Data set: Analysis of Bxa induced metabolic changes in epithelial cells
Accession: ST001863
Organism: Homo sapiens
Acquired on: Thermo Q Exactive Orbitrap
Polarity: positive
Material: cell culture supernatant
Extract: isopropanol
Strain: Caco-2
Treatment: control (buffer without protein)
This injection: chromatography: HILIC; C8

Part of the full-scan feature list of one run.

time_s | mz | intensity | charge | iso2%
283 | 374.327 | 3.8e4 | - | -
283 | 72.072 | 2.4e4 | - | -
283 | 304.285 | 2.8e4 | 1 | -
283 | 251.047 | 1.8e4 | - | -
284 | 72.073 | 2.0e4 | - | -
285 | 288.280 | 8.7e4 | 1 | -
285 | 360.348 | 2.7e4 | 1 | -
285 | 316.311 | 2.7e4 | - | -
285 | 332.316 | 7.1e4 | 1 | -
285 | 280.191 | 3.9e4 | 1 | -
285 | 279.207 | 1.7e4 | - | -
286 | 205.928 | 2.1e4 | - | -
286 | 122.096 | 9.0e4 | 1 | -
286 | 145.050 | 8.7e4 | - | -
287 | 517.331 | 1.7e5 | 1 | 4
287 | 464.283 | 1.0e5 | 1 | -
287 | 199.101 | 9.6e4 | 1 | -
287 | 378.161 | 8.0e4 | 1 | -
287 | 482.294 | 5.9e4 | 1 | -
287 | 196.170 | 1.6e5 | - | -
287 | 500.304 | 1.3e5 | 1 | 5
287 | 203.081 | 1.1e5 | - | -
287 | 130.050 | 5.5e4 | - | -
287 | 126.022 | 5.4e4 | - | -
287 | 306.991 | 5.1e4 | - | -
287 | 168.033 | 4.2e4 | - | -
287 | 356.942 | 3.3e4 | - | -
287 | 220.118 | 2.6e4 | - | -
287 | 522.286 | 2.2e4 | 1 | -
287 | 482.267 | 2.2e4 | 1 | -
287 | 190.014 | 2.2e4 | - | -
287 | 360.150 | 1.9e4 | - | -
287 | 354.945 | 3.2e4 | - | -
287 | 308.988 | 2.0e4 | - | -
287 | 446.028 | 1.8e4 | - | -
288 | 97.028 | 5.0e4 | - | -
288 | 74.096 | 4.6e4 | - | -
288 | 211.108 | 4.0e4 | 1 | -
288 | 181.090 | 2.6e4 | - | -
288 | 732.547 | 2.4e4 | 1 | -
288 | 311.133 | 1.9e4 | - | -
289 | 144.066 | 1.2e5 | - | -
289 | 275.993 | 5.4e4 | 1 | -
289 | 290.124 | 3.8e4 | 1 | -
289 | 321.999 | 1.7e4 | - | -
289 | 196.170 | 1.7e5 | - | -
289 | 203.081 | 1.1e5 | - | -
289 | 746.563 | 2.8e4 | - | -
289 | 325.113 | 2.3e4 | - | -
289 | 410.051 | 6.6e4 | 1 | -
290 | 688.521 | 2.4e4 | - | -
290 | 204.087 | 4.2e4 | 1 | -
290 | 145.050 | 1.1e5 | 1 | -
290 | 151.061 | 9.5e4 | - | -
290 | 85.028 | 6.8e4 | - | -
290 | 162.076 | 5.1e4 | - | -
290 | 342.968 | 2.5e4 | - | -
290 | 214.083 | 2.0e4 | - | -
291 | 172.956 | 8.7e4 | 1 | -
291 | 163.060 | 4.3e4 | - | -
291 | 229.988 | 2.5e4 | - | -
291 | 203.931 | 2.2e4 | - | -
291 | 344.965 | 2.0e4 | - | -
291 | 109.028 | 1.9e4 | - | -
291 | 163.133 | 9.5e4 | - | -
291 | 127.039 | 6.9e4 | 1 | -
291 | 440.149 | 5.6e4 | - | -
291 | 138.049 | 5.5e4 | - | -
291 | 283.104 | 5.3e4 | 1 | -
292 | 354.080 | 6.5e4 | 1 | -
292 | 203.081 | 1.2e5 | - | -
292 | 150.020 | 2.0e4 | - | -
293 | 145.050 | 1.1e5 | - | -
293 | 85.028 | 6.5e4 | - | -
293 | 386.147 | 3.1e4 | 1 | -
294 | 144.066 | 1.8e5 | - | -
294 | 196.170 | 1.7e5 | - | -
294 | 212.074 | 4.4e4 | - | -
295 | 172.956 | 9.4e4 | - | -
295 | 533.326 | 5.8e4 | 1 | -
295 | 98.512 | 3.1e4 | - | -
296 | 271.093 | 3.5e4 | - | -
296 | 89.507 | 1.2e5 | - | -
296 | 141.000 | 7.1e4 | - | -
296 | 154.990 | 2.8e4 | - | -
296 | 280.996 | 2.6e4 | - | -
297 | 216.085 | 1.4e5 | - | -
297 | 118.065 | 9.7e4 | - | -
297 | 243.134 | 4.7e4 | 1 | -
298 | 351.101 | 5.4e4 | - | -
298 | 548.504 | 4.0e4 | - | -
298 | 570.458 | 4.9e4 | - | -
298 | 195.123 | 3.5e4 | - | -
298 | 790.589 | 2.9e4 | - | -
299 | 512.416 | 3.4e4 | - | -
299 | 214.097 | 1.9e4 | - | -
299 | 100.076 | 4.7e4 | - | -
299 | 627.535 | 3.0e4 | 1 | -
300 | 265.103 | 2.0e4 | - | -
301 | 776.573 | 2.8e4 | - | -
301 | 320.134 | 6.0e4 | 1 | -
302 | 540.447 | 2.8e4 | 1 | -
302 | 460.276 | 1.8e4 | - | -
303 | 363.101 | 3.0e4 | 1 | -
303 | 223.081 | 2.2e4 | - | -
303 | 184.060 | 2.2e4 | - | -
303 | 680.481 | 2.1e4 | - | -
303 | 397.107 | 1.9e4 | - | -
303 | 549.508 | 1.7e4 | - | -
303 | 390.106 | 1.7e4 | - | -
304 | 353.117 | 4.1e4 | - | -
304 | 352.064 | 2.4e4 | 1 | -
304 | 663.454 | 2.6e4 | - | -
304 | 449.149 | 2.5e4 | 1 | -
305 | 466.176 | 8.5e4 | 1 | -
305 | 147.076 | 2.5e4 | - | -
305 | 268.104 | 1.0e5 | 1 | -
305 | 391.102 | 6.1e4 | 1 | -
305 | 320.097 | 4.3e4 | - | -
305 | 264.077 | 2.5e4 | - | -
305 | 136.062 | 5.4e4 | - | -
305 | 302.071 | 2.0e4 | - | -
306 | 383.116 | 8.6e4 | - | -
306 | 214.084 | 2.0e4 | - | -
307 | 425.138 | 1.1e5 | - | -
307 | 209.102 | 2.0e4 | - | -
308 | 426.142 | 2.3e4 | - | -
308 | 426.325 | 1.9e4 | - | -
308 | 483.377 | 4.5e4 | 2 | -
308 | 260.074 | 2.6e4 | - | -
309 | 166.072 | 1.3e5 | - | -
309 | 419.317 | 2.1e4 | - | -
310 | 300.202 | 1.7e5 | - | -
310 | 283.175 | 1.1e5 | - | -
311 | 424.364 | 3.0e4 | - | -
312 | 257.075 | 1.7e5 | 1 | -
312 | 307.027 | 6.6e4 | - | -
312 | 272.970 | 1.7e4 | - | -
312 | 280.150 | 2.8e4 | - | -
312 | 301.205 | 2.2e4 | - | -
312 | 469.361 | 2.0e4 | 2 | -
312 | 182.985 | 1.4e5 | - | -
312 | 496.421 | 2.7e4 | - | -
312 | 213.960 | 2.2e4 | - | -
312 | 123.080 | 2.0e4 | - | -
313 | 174.957 | 1.9e4 | - | -
314 | 438.379 | 6.2e4 | - | -
314 | 368.095 | 5.6e4 | - | -
314 | 260.113 | 3.0e4 | - | -
314 | 318.191 | 2.2e4 | - | -
314 | 483.409 | 2.0e4 | - | -
314 | 306.030 | 1.7e4 | - | -
314 | 226.180 | 3.7e4 | 1 | -
314 | 577.539 | 2.7e4 | 1 | -
314 | 229.199 | 2.3e4 | - | -
315 | 250.988 | 9.9e4 | - | -
315 | 244.191 | 4.3e4 | - | -
315 | 384.115 | 8.0e4 | - | -
315 | 374.171 | 6.1e4 | - | -
315 | 391.285 | 2.8e4 | - | -
315 | 214.096 | 2.0e4 | - | -
315 | 198.076 | 2.0e4 | - | -
315 | 169.086 | 1.8e4 | - | -
316 | 233.063 | 7.2e4 | - | -
316 | 466.317 | 3.7e4 | 1 | -
316 | 228.196 | 1.6e5 | - | -
316 | 271.093 | 3.4e4 | - | -
316 | 455.346 | 2.9e4 | 2 | -
316 | 214.084 | 2.0e4 | - | -
316 | 198.149 | 1.8e4 | - | -
317 | 163.133 | 1.1e5 | - | -
317 | 200.972 | 2.5e4 | - | -
317 | 212.103 | 2.2e4 | - | -
317 | 139.050 | 1.7e4 | - | -
317 | 257.113 | 1.7e5 | 1 | -
317 | 576.535 | 7.5e4 | - | -
317 | 338.212 | 5.7e4 | 1 | 16
317 | 708.512 | 3.9e4 | - | -
317 | 265.004 | 2.6e4 | - | -
317 | 394.353 | 2.0e4 | - | -
318 | 125.071 | 2.4e4 | - | -
318 | 210.058 | 1.9e4 | - | -
318 | 80.948 | 1.7e4 | - | -
318 | 448.338 | 4.8e4 | 2 | -
318 | 107.070 | 2.1e4 | - | -
318 | 505.390 | 7.7e4 | 2 | -
319 | 273.254 | 3.1e4 | - | -
319 | 227.175 | 2.4e4 | - | -
319 | 399.251 | 7.9e4 | - | -
319 | 709.515 | 2.1e4 | - | -
319 | 172.956 | 1.7e5 | - | -
319 | 113.964 | 1.5e5 | - | -
319 | 159.969 | 9.3e4 | - | -
319 | 131.930 | 6.4e4 | - | -
319 | 223.988 | 5.9e4 | - | -
319 | 174.953 | 5.0e4 | - | -
319 | 287.889 | 4.2e4 | - | -
319 | 97.969 | 2.8e4 | - | -
319 | 139.963 | 2.5e4 | - | -
319 | 149.940 | 2.4e4 | - | -
319 | 328.892 | 2.0e4 | - | -
319 | 166.097 | 2.0e4 | - | -
319 | 138.995 | 1.9e4 | - | -
320 | 281.096 | 5.5e4 | 1 | -
321 | 522.598 | 4.2e4 | 1 | -
321 | 452.395 | 2.1e4 | 1 | -
321 | 441.330 | 4.4e4 | 2 | -
321 | 214.083 | 1.8e4 | - | -
322 | 320.097 | 2.8e4 | - | -
322 | 491.374 | 3.1e4 | 2 | -
322 | 123.100 | 2.9e4 | - | -
323 | 392.146 | 1.7e4 | - | -
324 | 296.046 | 4.8e4 | - | -
324 | 516.173 | 2.1e4 | - | -
325 | 205.062 | 4.5e4 | - | -
325 | 515.170 | 7.4e4 | - | -
325 | 204.087 | 6.9e4 | - | -
325 | 668.619 | 3.9e4 | 1 | -
325 | 652.515 | 1.7e4 | 1 | -
325 | 205.074 | 4.0e4 | - | -
325 | 393.118 | 2.4e4 | - | -
325 | 696.650 | 2.3e4 | 1 | -
326 | 245.074 | 4.3e4 | - | -
326 | 477.359 | 2.6e4 | 2 | -
327 | 205.073 | 3.7e4 | - | -
327 | 263.027 | 1.7e4 | - | -
327 | 312.130 | 1.5e5 | 1 | -
327 | 201.984 | 5.1e4 | - | -
327 | 334.112 | 3.6e4 | - | -
327 | 183.086 | 3.4e4 | - | -
327 | 204.087 | 7.4e4 | - | -
327 | 527.403 | 6.8e4 | 2 | -
327 | 180.088 | 2.1e4 | - | -
328 | 278.009 | 2.1e4 | - | -
328 | 640.588 | 2.7e4 | 1 | -
328 | 207.072 | 8.2e4 | - | -
328 | 426.159 | 2.9e4 | - | -
328 | 395.133 | 2.9e4 | - | -
329 | 470.351 | 3.5e4 | 2 | -
329 | 274.979 | 1.7e4 | - | -
329 | 155.054 | 4.1e4 | - | -
330 | 221.042 | 3.3e4 | - | -
330 | 189.094 | 1.8e5 | 1 | -
330 | 454.184 | 5.8e4 | 1 | -
330 | 112.050 | 3.9e4 | - | -
330 | 503.065 | 1.7e4 | - | -
331 | 248.064 | 1.1e5 | 1 | -
331 | 387.148 | 5.7e4 | - | -
331 | 174.039 | 2.4e4 | - | -
331 | 680.547 | 1.9e4 | 1 | -
332 | 204.087 | 9.6e4 | - | -
332 | 490.818 | 2.9e4 | - | -
332 | 494.812 | 2.8e4 | - | -
332 | 227.086 | 2.2e4 | - | -
332 | 260.053 | 1.7e4 | - | -
332 | 380.165 | 8.0e4 | 1 | -
332 | 205.063 | 4.7e4 | - | -
332 | 186.076 | 4.4e4 | - | -
332 | 463.343 | 3.6e4 | 2 | -
332 | 222.097 | 6.7e4 | 1 | -
332 | 267.155 | 4.6e4 | - | -
332 | 205.064 | 4.1e4 | - | -
332 | 138.055 | 1.8e4 | - | -
333 | 327.202 | 3.2e4 | - | -
333 | 513.388 | 3.2e4 | - | -
333 | 750.543 | 2.7e4 | 1 | -
333 | 752.559 | 2.4e4 | 1 | -
333 | 344.228 | 1.8e5 | 1 | -
334 | 144.982 | 1.4e5 | - | -
334 | 420.200 | 6.1e4 | 1 | -
334 | 652.515 | 4.1e4 | 1 | -
334 | 285.012 | 1.9e4 | - | -
334 | 724.528 | 3.5e4 | 1 | -
335 | 245.161 | 2.0e4 | - | -
335 | 283.011 | 1.3e5 | 1 | -
335 | 272.982 | 9.4e4 | - | -
335 | 184.985 | 5.3e4 | - | -
335 | 768.554 | 4.2e4 | 1 | -
335 | 139.963 | 3.1e4 | - | -
335 | 274.983 | 2.7e4 | - | -
335 | 143.959 | 2.3e4 | - | -
335 | 155.081 | 2.3e4 | - | -
335 | 274.979 | 2.3e4 | - | -
335 | 349.184 | 1.7e4 | - | -
335 | 394.180 | 5.2e4 | 1 | -
335 | 404.164 | 2.9e4 | - | -
335 | 280.044 | 2.0e4 | - | -
335 | 421.181 | 1.7e4 | - | -
336 | 89.507 | 1.2e5 | - | -
336 | 159.969 | 1.0e5 | - | -
336 | 238.059 | 3.4e4 | - | -
336 | 98.512 | 3.3e4 | - | -
336 | 136.062 | 8.3e4 | - | -
336 | 499.372 | 2.2e4 | 2 | -
337 | 549.416 | 6.8e4 | 2 | -
337 | 326.378 | 2.2e4 | - | -
337 | 213.960 | 1.7e4 | - | -
337 | 314.306 | 3.4e4 | - | -
337 | 344.316 | 2.3e4 | 1 | -
337 | 348.326 | 1.9e4 | - | -
338 | 172.956 | 1.9e5 | - | -
338 | 287.889 | 9.5e4 | - | -
338 | 131.930 | 9.1e4 | - | -
338 | 139.988 | 6.2e4 | - | -
338 | 154.990 | 6.0e4 | - | -
338 | 97.969 | 6.0e4 | - | -
338 | 174.953 | 5.4e4 | - | -
338 | 277.860 | 3.2e4 | - | -
338 | 138.995 | 3.0e4 | - | -
338 | 140.962 | 2.8e4 | - | -
338 | 346.180 | 2.8e4 | 1 | -
338 | 318.887 | 2.7e4 | - | -
338 | 149.940 | 2.7e4 | - | -
338 | 133.927 | 2.4e4 | - | -
338 | 128.951 | 2.4e4 | - | -
338 | 186.981 | 2.3e4 | - | -
338 | 299.889 | 2.2e4 | - | -
338 | 140.996 | 2.1e4 | - | -
338 | 328.892 | 2.0e4 | - | -
338 | 408.788 | 1.9e4 | - | -
338 | 402.243 | 1.9e5 | 1 | 5
338 | 490.818 | 2.8e4 | - | -
338 | 492.364 | 2.5e4 | 2 | -
339 | 353.936 | 2.5e4 | - | -
339 | 242.284 | 6.5e4 | 1 | -
339 | 494.812 | 4.4e4 | - | -
339 | 360.363 | 1.9e4 | - | -
339 | 368.259 | 1.2e5 | 1 | -
340 | 250.178 | 4.6e4 | 1 | -
340 | 465.133 | 4.3e4 | - | -
340 | 295.094 | 1.4e5 | 1 | -
340 | 286.274 | 1.0e5 | 1 | -
340 | 298.347 | 2.2e4 | 1 | -
340 | 351.069 | 2.2e4 | - | -
340 | 316.285 | 7.1e4 | 1 | -
341 | 386.215 | 1.6e5 | 1 | 4
341 | 277.090 | 1.3e5 | 1 | -
341 | 266.173 | 2.9e4 | - | -
341 | 535.401 | 2.8e4 | 2 | -
342 | 332.331 | 6.8e4 | 1 | -
342 | 485.356 | 2.0e4 | 2 | -
342 | 356.093 | 4.9e4 | 1 | -
342 | 486.111 | 4.0e4 | 1 | -
342 | 413.142 | 2.4e4 | - | -
343 | 420.348 | 3.1e4 | - | -
343 | 192.052 | 2.4e4 | - | -
343 | 260.165 | 2.4e4 | - | -
343 | 267.098 | 2.4e4 | - | -
343 | 84.044 | 7.2e4 | - | -
343 | 344.353 | 1.9e4 | - | -
344 | 272.295 | 1.2e5 | - | -
344 | 334.311 | 4.1e4 | 1 | -
344 | 289.080 | 3.0e4 | - | -
344 | 302.124 | 2.4e4 | - | -
344 | 214.034 | 2.3e4 | - | -
344 | 288.280 | 3.9e4 | - | -
345 | 392.316 | 6.7e4 | 1 | -
345 | 273.298 | 2.3e4 | - | -
345 | 141.959 | 1.2e5 | - | -
345 | 571.430 | 5.2e4 | 2 | -
345 | 304.300 | 4.6e4 | 1 | -
345 | 182.985 | 4.0e4 | - | -
345 | 172.956 | 3.8e4 | - | -
345 | 113.964 | 3.7e4 | - | -
345 | 260.973 | 3.6e4 | - | -
345 | 471.796 | 2.4e4 | - | -
345 | 159.969 | 2.3e4 | - | -
345 | 374.327 | 3.4e4 | - | -
345 | 271.001 | 3.0e4 | - | -
346 | 229.975 | 8.5e4 | - | -
346 | 394.299 | 2.3e4 | 1 | -
346 | 322.140 | 2.2e4 | - | -
346 | 313.012 | 1.7e4 | - | -
346 | 354.243 | 5.1e4 | 1 | -
346 | 404.172 | 2.0e4 | 1 | -
347 | 84.044 | 1.3e5 | 1 | -
347 | 203.053 | 5.0e4 | - | -
347 | 299.162 | 2.8e4 | - | -
347 | 344.122 | 4.2e4 | - | -
347 | 289.289 | 3.7e4 | - | -
347 | 138.091 | 1.9e4 | - | -
348 | 318.328 | 8.4e4 | - | -
349 | 392.184 | 1.8e4 | - | -
349 | 368.425 | 1.4e5 | 1 | -
349 | 557.414 | 2.2e4 | 2 | -
349 | 124.087 | 9.6e4 | - | -
349 | 334.274 | 1.8e4 | - | -
350 | 280.091 | 1.0e5 | 1 | -
350 | 288.297 | 5.3e4 | - | -
350 | 515.210 | 3.9e4 | 1 | -
350 | 426.082 | 2.7e4 | - | -
350 | 286.311 | 1.9e4 | - | -
350 | 366.267 | 6.4e4 | 1 | -
350 | 536.823 | 1.8e4 | - | -
351 | 260.165 | 2.3e4 | 1 | -
351 | 288.275 | 2.2e4 | 1 | -
351 | 388.255 | 1.2e5 | 1 | -
351 | 481.176 | 2.5e4 | - | -
352 | 163.133 | 8.6e4 | - | -
352 | 340.394 | 2.6e4 | - | -
